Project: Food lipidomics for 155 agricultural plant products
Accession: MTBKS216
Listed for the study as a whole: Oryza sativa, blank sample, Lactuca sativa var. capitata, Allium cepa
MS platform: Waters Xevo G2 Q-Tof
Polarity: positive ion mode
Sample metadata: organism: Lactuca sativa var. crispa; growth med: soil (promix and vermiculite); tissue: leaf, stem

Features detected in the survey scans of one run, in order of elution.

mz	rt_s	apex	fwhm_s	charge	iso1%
602.513	173	3.2e2	4	-	-
412.777	174	1.1e3	5	-	-
413.270	174	6.1e2	5	-	-
864.587	174	3.2e2	3	-	-
601.344	175	1.7e3	7	-	-
568.418	175	5.8e2	7	-	-
838.545	175	4.5e2	10	-	-
688.497	175	3.4e2	16	-	-
1066.214	176	1.6e3	5	3	269
818.553	176	1.3e3	7	1	48
1067.557	176	1.3e3	4	-	-
830.471	176	6.9e2	4	-	-
617.429	176	5.4e2	10	-	-
666.467	176	5.3e2	6	-	-
184.073	176	4.4e2	7	-	-
410.778	176	4.2e2	5	-	-
311.303	176	4.1e2	5	-	-
856.564	176	3.5e2	6	-	-
812.532	177	1.7e3	6	-	-
818.540	177	1.6e3	9	-	-
970.605	177	9.6e2	8	1	68
797.522	177	7.8e2	5	-	-
659.469	177	6.5e2	3	1	50
790.494	177	6.4e2	5	-	-
842.564	177	4.0e2	7	-	-
628.468	178	9.6e2	3	-	-
755.503	178	7.8e2	5	-	-
149.934	178	6.6e2	14	-	-
850.542	178	5.8e2	8	-	-
756.496	178	3.9e2	9	-	-
829.479	179	1.5e3	7	-	-
627.458	179	1.4e3	5	-	-
811.499	179	1.1e3	3	1	48
794.510	179	8.8e2	6	-	-
675.492	179	4.4e2	9	-	-
799.526	179	3.3e2	5	-	-
815.531	179	3.2e2	7	-	-
139.117	179	3.2e2	5	-	-
902.601	179	1.3e3	5	-	-
797.549	179	6.3e2	6	-	-
820.538	179	3.4e2	8	-	-
207.159	179	3.4e2	6	-	-
782.553	179	3.2e2	6	-	-
794.524	180	1.5e3	5	1	37
860.558	180	1.4e3	3	1	46
779.524	180	5.6e2	3	-	-
425.795	180	4.7e2	4	-	-
190.962	180	9.4e2	8	-	-
631.464	180	6.0e2	9	-	-
678.485	180	5.0e2	6	-	-
442.293	180	4.4e2	4	-	-
412.770	180	4.0e2	4	-	-
170.133	181	4.9e2	21	-	-
715.505	181	4.4e2	23	-	-
565.416	181	4.6e2	8	-	-
644.466	181	3.5e2	7	-	-
441.795	182	8.4e2	8	-	-
184.076	182	8.1e2	11	-	-
866.588	182	6.6e2	12	-	-
601.324	182	5.0e2	6	-	-
884.595	182	4.7e2	7	-	-
902.623	182	3.2e2	9	-	-
350.255	183	4.8e2	6	-	-
413.779	183	1.7e3	10	-	-
336.326	183	9.6e2	3	-	-
420.771	183	9.6e2	10	-	-
842.537	183	9.6e2	8	-	-
188.960	183	6.9e2	24	-	-
964.612	183	4.9e2	4	-	-
351.270	185	1.6e3	8	-	-
343.272	185	1.1e3	8	-	-
814.551	185	9.1e2	18	-	-
434.297	185	8.8e2	7	-	-
685.536	185	5.7e2	8	-	-
830.520	185	5.6e2	9	-	-
150.031	185	5.5e2	8	-	-
659.476	185	4.7e2	6	-	-
411.772	185	4.3e2	12	-	-
698.484	185	4.0e2	6	-	-
867.586	185	3.5e2	8	-	-
342.263	185	3.3e2	9	-	-
613.471	187	1.1e3	8	-	-
772.550	187	9.6e2	9	1	59
449.339	187	8.4e2	8	-	-
814.578	187	5.3e2	13	-	-
414.296	187	4.9e2	6	-	-
142.030	187	4.3e2	6	-	-
241.207	187	3.6e2	16	-	-
568.432	189	1.3e3	8	-	-
613.480	189	1.1e3	11	-	-
790.513	189	1.0e3	6	-	-
788.539	189	1.0e3	8	-	-
797.537	189	9.7e2	9	-	-
714.508	189	9.6e2	19	-	-
798.591	189	6.7e2	10	-	-
792.528	189	4.1e2	9	-	-
798.552	190	1.0e3	8	-	-
815.545	190	7.1e2	15	-	-
404.273	190	5.1e2	6	-	-
799.581	190	5.0e2	11	-	-
565.403	191	1.3e3	8	-	-
333.259	191	1.2e3	8	-	-
816.524	191	8.1e2	4	-	-
822.570	191	5.7e2	18	-	-
429.788	191	5.3e2	16	-	-
776.541	191	5.1e2	5	-	-
799.544	191	3.4e2	11	-	-
872.527	192	1.6e3	7	-	-
338.262	192	1.0e3	6	-	-
582.406	192	7.2e2	10	-	-
825.585	192	6.6e2	12	-	-
857.409	192	5.8e2	4	-	-
885.608	192	5.2e2	7	-	-
884.580	192	4.4e2	10	-	-
646.475	192	4.1e2	8	-	-
661.539	193	1.2e3	6	-	-
847.587	193	1.1e3	6	-	-
690.507	193	9.4e2	17	-	-
190.958	193	9.4e2	8	-	-
279.163	193	7.2e2	7	-	-
812.507	193	6.6e2	6	-	-
755.508	193	5.8e2	7	-	-
331.777	193	5.6e2	4	-	-
754.513	193	5.3e2	10	-	-
756.510	193	4.5e2	8	-	-
688.494	193	3.2e2	5	-	-
780.526	195	1.2e3	6	1	28
147.933	195	8.8e2	43	-	-
853.608	195	6.5e2	10	-	-
167.039	195	5.5e2	6	-	-
142.024	195	4.4e2	4	-	-
753.496	195	4.4e2	12	-	-
741.490	195	3.3e2	11	-	-
569.421	195	1.2e3	15	-	-
928.579	195	7.0e2	3	-	-
167.030	195	6.5e2	5	-	-
804.538	195	5.4e2	7	-	-
587.426	195	5.1e2	6	-	-
182.129	195	3.7e2	12	-	-
862.483	195	3.4e2	8	-	-
774.561	197	1.1e3	7	-	-
392.774	197	6.5e2	10	-	-
448.325	197	6.2e2	7	-	-
613.471	197	5.3e2	6	1	61
794.528	197	4.4e2	15	-	-
615.493	197	4.0e2	6	-	-
834.531	198	1.3e3	6	-	-
311.277	198	9.0e2	11	-	-
323.330	198	8.0e2	4	-	-
369.378	198	7.3e2	8	-	-
760.496	198	6.2e2	12	-	-
367.361	198	4.6e2	9	-	-
756.552	198	4.2e2	9	-	-
774.549	200	1.1e3	13	-	-
773.536	200	8.6e2	10	-	-
734.498	200	7.7e2	11	-	-
819.568	200	6.5e2	11	-	-
848.539	200	6.2e2	11	-	-
712.497	200	6.2e2	8	-	-
688.480	200	5.1e2	9	-	-
170.128	200	4.3e2	12	-	-
775.499	200	3.8e2	8	-	-
819.550	201	8.5e2	17	-	-
816.565	201	6.6e2	11	-	-
167.034	201	4.3e2	21	-	-
952.605	202	1.6e3	6	-	-
798.565	202	1.2e3	12	1	57
750.508	202	1.1e3	9	1	69
421.781	202	8.1e2	7	-	-
392.282	202	5.8e2	10	-	-
710.472	202	4.7e2	11	-	-
840.541	204	1.5e3	12	1	66
714.508	204	9.9e2	17	-	-
149.931	204	8.8e2	26	-	-
690.491	204	8.1e2	21	1	36
188.957	204	5.4e2	43	-	-
413.800	208	1.5e3	9	-	-
587.442	208	9.0e2	12	-	-
135.116	208	8.7e2	8	-	-
535.423	209	1.0e3	8	-	-
306.279	209	7.6e2	11	-	-
147.117	209	6.9e2	12	-	-
377.282	213	1.2e3	9	-	-
830.561	213	3.2e2	15	-	-
804.553	218	1.7e3	10	1	29
714.494	222	1.2e3	20	-	-
1434.996	222	9.3e2	15	-	-
997.653	222	7.1e2	15	-	-
425.288	222	3.7e2	21	-	-
1500.022	224	9.7e2	13	-	-
1521.040	224	6.7e2	15	-	-
1511.041	229	1.4e3	9	-	-
1559.043	229	6.2e2	13	-	-
1451.012	231	1.3e3	13	-	-
1457.986	231	1.2e3	13	-	-
1424.981	231	1.2e3	18	-	-
1439.026	233	1.6e3	9	-	-
840.577	233	7.1e2	11	-	-
678.504	235	1.0e3	13	-	-
552.429	235	1.0e3	15	-	-
184.074	237	1.5e3	13	-	-
815.609	237	1.1e3	11	-	-
553.439	237	6.4e2	11	-	-
1520.086	239	1.4e3	11	-	-
1437.017	239	1.3e3	9	-	-
1527.096	239	9.6e2	22	1	91
866.580	239	8.4e2	20	-	-
1474.048	239	7.2e2	13	-	-
1525.090	242	1.4e3	10	-	-
761.511	242	8.5e2	13	-	-
851.587	244	1.4e3	26	-	-
1495.112	244	1.2e3	22	-	-
1431.017	244	7.7e2	17	-	-
750.547	244	7.2e2	19	-	-
903.559	248	1.1e3	15	-	-
1490.096	248	1.0e3	17	-	-
703.513	248	6.9e2	11	-	-
551.429	248	6.2e2	13	-	-
447.385	248	5.8e2	13	-	-
754.556	248	5.5e2	15	-	-
757.391	248	4.6e2	11	-	-
763.590	250	8.8e2	11	-	-
1529.103	250	7.5e2	20	-	-
758.792	252	1.7e3	13	-	-
1421.059	252	1.1e3	7	-	-
759.928	252	6.6e2	17	-	-
1539.151	254	1.4e3	11	-	-
1460.076	254	1.1e3	7	-	-
1503.106	254	8.2e2	13	-	-
1566.102	254	3.9e2	15	-	-
1526.128	259	7.9e2	15	-	-
792.551	259	6.9e2	32	-	-
828.600	259	3.7e2	19	-	-
391.280	261	8.8e2	8	-	-
149.929	261	7.5e2	19	-	-
1005.598	261	5.3e2	15	-	-
170.131	261	5.0e2	15	-	-
921.592	261	5.0e2	13	-	-
190.956	263	7.2e2	13	-	-
149.022	263	6.3e2	22	-	-
973.676	263	4.3e2	9	-	-
826.607	265	1.1e3	17	-	-
966.578	269	6.8e2	9	-	-
908.686	269	5.9e2	13	-	-
602.517	269	4.9e2	13	-	-
922.494	271	1.5e3	10	-	-
338.275	271	3.7e2	20	-	-
716.514	273	1.4e3	14	-	-
803.561	273	1.3e3	8	-	-
814.558	273	9.9e2	14	-	-
712.488	275	9.1e2	17	-	-
826.643	275	6.7e2	14	-	-
691.505	275	4.9e2	11	-	-
802.635	277	7.5e2	12	-	-
1532.127	277	6.9e2	5	-	-
735.572	277	4.8e2	11	-	-
1573.203	279	1.6e3	8	-	-
890.516	280	1.1e3	7	-	-
595.529	280	1.0e3	7	-	-
339.288	280	6.1e2	13	-	-
887.579	282	7.4e2	14	-	-
905.612	282	6.1e2	11	-	-
888.503	282	3.2e2	7	-	-
906.575	283	1.5e3	4	-	-
685.548	283	5.7e2	9	-	-
905.580	285	1.0e3	11	-	-
965.569	285	5.5e2	7	-	-
796.578	288	1.3e3	7	1	49
798.593	288	6.9e2	6	-	-
806.585	288	6.4e2	9	-	-
732.551	288	3.3e2	11	-	-
841.629	290	4.7e2	14	-	-
639.496	292	1.6e3	8	-	-
597.528	292	1.5e3	7	-	-
391.285	292	1.4e3	13	-	-
188.959	292	9.1e2	21	-	-
170.130	292	6.6e2	8	-	-
277.181	293	1.2e3	11	-	-
570.436	293	1.1e3	15	-	-
747.598	293	5.6e2	14	-	-
949.563	293	5.1e2	15	-	-
552.434	293	4.5e2	10	-	-
779.554	293	3.9e2	14	-	-
452.361	295	1.4e3	6	-	-
870.586	295	5.6e2	8	-	-
550.421	296	9.6e2	12	-	-
416.362	296	7.3e2	5	-	-
712.513	296	6.9e2	18	-	-
870.541	296	6.4e2	5	-	-
378.330	296	6.0e2	9	-	-
871.569	296	4.6e2	8	-	-
895.513	296	4.5e2	6	-	-
663.574	296	4.4e2	11	-	-
584.524	297	1.1e3	9	-	-
950.597	297	8.6e2	6	-	-
585.516	297	8.0e2	6	-	-
688.494	297	6.4e2	9	-	-
660.555	298	9.4e2	5	1	68
567.425	298	4.9e2	18	-	-
392.291	298	4.3e2	11	-	-
641.588	298	4.0e2	7	-	-
445.360	299	9.7e2	11	-	-
190.959	299	7.1e2	41	-	-
714.507	299	1.2e3	15	-	-
843.598	299	9.1e2	11	-	-
149.022	299	7.6e2	16	-	-
817.594	299	6.0e2	8	-	-
392.283	299	4.7e2	14	-	-
465.844	299	4.5e2	4	-	-
691.520	299	3.6e2	25	-	-
779.526	300	5.6e2	7	-	-
550.481	300	5.4e2	4	-	-
818.568	300	4.8e2	4	-	-
811.603	300	4.6e2	5	-	-
598.437	300	4.6e2	8	-	-
1038.680	300	3.5e2	8	-	-
622.541	300	9.5e2	8	-	-
998.708	300	6.3e2	3	1	95
668.576	300	4.1e2	12	-	-
668.603	301	1.1e3	7	-	-
712.485	301	8.1e2	8	-	-
170.129	301	5.6e2	14	-	-
913.534	301	4.0e2	8	-	-
868.615	301	3.5e2	9	-	-
757.549	302	1.5e3	4	-	-
832.673	302	1.3e3	5	-	-
1043.749	302	8.6e2	5	-	-
838.645	302	7.0e2	11	-	-
853.657	302	6.3e2	7	-	-
991.599	302	5.1e2	10	-	-
865.653	302	3.8e2	7	-	-
904.565	304	1.3e3	16	-	-
147.932	304	1.2e3	44	-	-
991.629	304	9.7e2	9	-	-
762.582	304	7.0e2	11	1	37
796.559	304	6.9e2	9	-	-
625.559	304	6.9e2	8	-	-
799.617	306	1.1e3	12	-	-
826.620	306	4.7e2	12	1	83
842.587	307	1.6e3	18	-	-
391.281	307	1.5e3	15	-	-
690.509	307	1.3e3	13	-	-
716.522	307	5.9e2	11	-	-
601.510	309	8.1e2	19	-	-
846.641	309	3.2e2	12	-	-
681.623	311	9.3e2	7	-	-
190.960	313	5.7e2	10	-	-
893.879	314	1.6e3	4	1	65
1339.811	314	6.0e2	7	-	-
895.696	315	1.2e3	8	1	66
616.235	315	3.7e2	6	-	-
1342.812	315	4.8e2	5	-	-
568.431	317	5.6e2	14	-	-
887.572	318	1.5e3	4	-	-
787.597	318	8.1e2	21	-	-
981.512	318	5.7e2	7	-	-
982.545	318	4.5e2	5	-	-
842.584	319	9.4e2	17	-	-
952.611	319	9.4e2	12	-	-
613.494	319	6.4e2	12	-	-
625.560	319	6.3e2	8	-	-
688.476	319	5.6e2	6	-	-
916.530	319	5.3e2	12	-	-
813.597	319	4.1e2	14	-	-
587.540	319	3.6e2	8	-	-
870.607	321	1.7e3	19	-	-
367.281	321	1.7e3	11	-	-
434.820	321	1.5e3	9	-	-
1549.149	321	1.1e3	5	-	-
757.557	321	9.6e2	24	-	-
659.588	321	6.2e2	14	-	-
716.514	321	5.2e2	11	-	-
931.592	323	1.5e3	7	-	-
445.369	323	1.1e3	8	-	-
628.570	323	9.8e2	9	-	-
580.545	323	5.7e2	21	-	-
703.629	323	5.4e2	18	-	-
799.641	323	3.8e2	12	-	-
577.520	325	1.4e3	12	-	-
575.503	325	5.4e2	16	-	-
279.164	325	3.9e2	11	-	-
829.642	326	1.1e3	7	-	-
567.423	326	6.8e2	8	-	-
756.618	326	5.0e2	8	-	-
696.624	326	4.5e2	10	-	-
748.612	328	1.4e3	12	-	-
825.685	328	1.2e3	6	-	-
191.105	328	1.2e3	10	-	-
991.620	328	1.1e3	23	-	-
569.432	328	1.1e3	16	-	-
747.602	328	4.8e2	10	-	-
976.738	329	9.2e2	8	-	-
783.560	329	6.7e2	8	-	-
715.487	329	3.7e2	7	-	-
843.591	329	3.4e2	9	-	-
952.602	331	1.4e3	13	-	-
690.494	331	9.6e2	10	-	-
691.519	331	6.9e2	10	-	-
769.637	331	6.4e2	26	-	-
874.594	331	6.3e2	14	-	-
